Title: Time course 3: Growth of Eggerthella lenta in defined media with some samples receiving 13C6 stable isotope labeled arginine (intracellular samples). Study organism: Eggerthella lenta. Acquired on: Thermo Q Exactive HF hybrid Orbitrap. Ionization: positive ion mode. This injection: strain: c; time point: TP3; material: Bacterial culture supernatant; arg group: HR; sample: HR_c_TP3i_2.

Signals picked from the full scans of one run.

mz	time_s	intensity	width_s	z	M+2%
380.3371	225	4.1e4	4	-	-
359.9104	226	1.0e5	8	-	-
255.0062	226	1.0e5	9	-	-
196.1541	226	9.9e4	6	-	-
182.9715	226	6.3e4	5	-	-
394.3526	226	4.1e4	20	-	-
213.9802	226	3.2e5	8	-	-
214.9772	226	8.0e4	6	-	-
184.1336	226	4.9e4	22	-	-
459.8353	226	4.9e4	10	-	-
167.0896	226	4.2e4	48	-	-
140.9666	227	4.1e4	6	-	-
214.0705	228	2.4e5	6	-	-
96.9610	228	1.1e5	8	-	-
198.1769	229	2.8e5	18	-	-
182.9985	229	5.4e4	12	-	-
182.9777	229	1.4e5	5	-	-
135.1018	229	4.1e4	4	-	-
78.0422	230	4.4e4	16	-	-
72.0809	231	6.8e5	10	-	-
243.2074	231	1.7e5	9	-	-
117.0740	231	4.4e4	18	-	-
229.1998	231	4.0e4	8	-	-
142.0040	232	1.5e5	18	-	-
184.5399	232	4.3e4	6	-	-
200.0743	232	4.2e4	24	-	-
77.0389	232	5.5e5	10	-	-
196.1805	232	2.2e5	62	-	-
124.0395	232	1.4e5	7	-	-
213.2129	232	1.3e5	10	-	-
214.9719	232	1.3e5	10	-	-
215.1053	232	1.2e5	19	-	-
197.1682	232	9.4e4	18	-	-
160.1333	232	7.3e4	10	-	-
214.1518	232	6.9e4	13	-	-
214.2105	232	5.1e4	6	-	-
460.2698	232	4.8e4	7	-	-
158.0348	232	4.4e4	15	-	-
75.1002	233	5.9e5	5	-	-
123.0917	233	4.5e4	16	-	-
304.2848	235	7.2e4	14	-	-
228.0081	235	3.9e4	4	-	-
366.7981	235	3.9e4	8	-	-
108.5176	235	4.9e4	24	-	-
214.0603	236	9.6e4	11	-	-
214.1224	236	8.7e4	6	-	-
196.1615	237	2.3e5	20	-	-
141.9532	237	1.8e5	17	-	-
214.0551	237	7.4e4	8	-	-
179.1182	237	6.0e4	10	-	-
99.0917	237	5.0e4	42	-	-
449.8144	237	4.2e4	18	-	-
227.2196	237	3.9e4	8	-	-
140.1072	238	1.1e5	13	-	-
214.1190	238	8.8e4	3	-	-
214.0384	238	6.1e4	8	-	-
183.0290	238	3.9e4	10	-	-
196.2181	238	5.3e4	10	-	-
215.1050	239	8.0e4	3	-	-
442.2898	239	7.1e4	7	-	-
214.0315	239	3.0e5	24	1	-
213.2134	239	1.2e5	5	-	-
214.9774	241	6.5e4	4	-	-
213.2073	241	6.2e4	4	-	-
178.0353	241	4.0e4	39	-	-
197.1678	241	8.4e4	11	-	-
72.0809	242	6.7e5	5	-	-
190.1437	242	2.1e5	8	-	-
128.1072	242	1.5e5	11	-	-
331.9154	242	1.3e5	19	-	-
436.8192	242	4.9e4	19	-	-
75.0999	242	6.8e5	13	-	-
162.0585	242	1.2e5	28	-	-
184.9895	242	7.4e4	13	-	-
304.2122	242	5.6e4	7	-	-
91.0503	242	4.3e4	20	-	-
60.0576	242	4.3e4	15	-	-
336.3114	243	4.3e4	26	-	-
109.1013	243	4.2e4	15	-	-
441.7885	244	8.1e4	13	-	-
99.9692	244	5.5e4	6	-	-
159.9728	244	4.5e4	5	-	-
110.5219	244	4.1e4	28	-	-
88.0758	245	4.8e5	2	-	-
214.1510	245	1.4e5	3	-	-
214.0638	245	1.0e5	13	-	-
214.0583	245	6.7e4	5	-	-
135.1018	245	4.2e4	20	-	-
112.1122	245	9.2e4	54	-	-
140.9666	245	4.3e4	16	-	-
75.1000	246	6.6e5	2	-	-
214.0705	246	2.9e5	13	-	-
215.1047	246	1.0e5	20	-	-
198.1961	246	9.5e4	10	-	-
196.1530	246	7.5e4	11	-	-
196.1896	246	5.9e4	3	-	-
141.9476	246	5.6e4	10	-	-
78.0422	246	4.8e4	17	-	-
302.1964	246	4.7e4	6	-	-
494.8123	246	4.5e4	21	-	-
